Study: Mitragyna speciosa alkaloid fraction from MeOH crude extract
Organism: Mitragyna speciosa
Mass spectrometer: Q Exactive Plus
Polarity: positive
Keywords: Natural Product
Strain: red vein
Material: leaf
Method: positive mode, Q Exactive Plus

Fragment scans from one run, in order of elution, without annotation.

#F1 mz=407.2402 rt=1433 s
strong (>30%): 407.242
medium (5-30%): 377.113 349.117 107.967 174.091 335.137 75.045 365.146 206.119 282.132 385.190 365.998 321.166 347.688

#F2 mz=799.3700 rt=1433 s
strong (>30%): 799.371
medium (5-30%): 469.211 553.233 463.200 409.211 513.201 470.211 554.235 229.097 771.867 357.282

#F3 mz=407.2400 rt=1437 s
strong (>30%): 407.241
weak (<5%): 375.134 405.212 174.091 377.110 75.044 405.710 206.118 238.142 376.134 94.992 84.081 101.068 74.044

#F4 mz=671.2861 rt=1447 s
strong (>30%): 671.287 639.260 363.170 307.107 640.262
medium (5-30%): 349.154 646.088 292.119 624.235 293.128 335.138 305.130 347.139 279.113

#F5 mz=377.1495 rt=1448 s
strong (>30%): 377.149
medium (5-30%): 362.126 347.104 363.131 361.117
weak (<5%): 348.107 375.134 347.138 345.122 320.073 317.094 80.948 365.021 334.093

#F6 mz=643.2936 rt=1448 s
strong (>30%): 643.292
medium (5-30%): 427.193 155.070 411.164 385.148 453.208 255.120 428.198
weak (<5%): 217.107 213.073 173.081 193.048 157.159 637.717

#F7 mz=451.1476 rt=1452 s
strong (>30%): 229.097 451.144
medium (5-30%): 230.100 251.079 201.102 449.168 423.190 174.092 239.079 297.160
weak (<5%): 326.125 209.078

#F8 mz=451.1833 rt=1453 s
strong (>30%): 229.097
medium (5-30%): 230.100 251.079 174.091 201.102 297.160 239.079

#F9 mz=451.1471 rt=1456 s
strong (>30%): 229.097
medium (5-30%): 230.100 297.160 251.079 201.102 174.092 239.079

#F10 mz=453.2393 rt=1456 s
strong (>30%): 453.239 229.097 297.160 451.138 230.100
medium (5-30%): 125.060 267.113 298.164 174.091 251.079 451.197 201.102 413.268
weak (<5%): 389.187

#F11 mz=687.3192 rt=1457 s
strong (>30%): 687.320
medium (5-30%): 471.219 429.174 155.070 497.238 455.188
weak (<5%): 685.210 472.223 237.077 498.243 456.191 556.224 137.917

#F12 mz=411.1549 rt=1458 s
strong (>30%): 229.097
medium (5-30%): 230.100 238.144 174.091 201.102 409.174 122.097 313.125 199.087
weak (<5%): 180.102
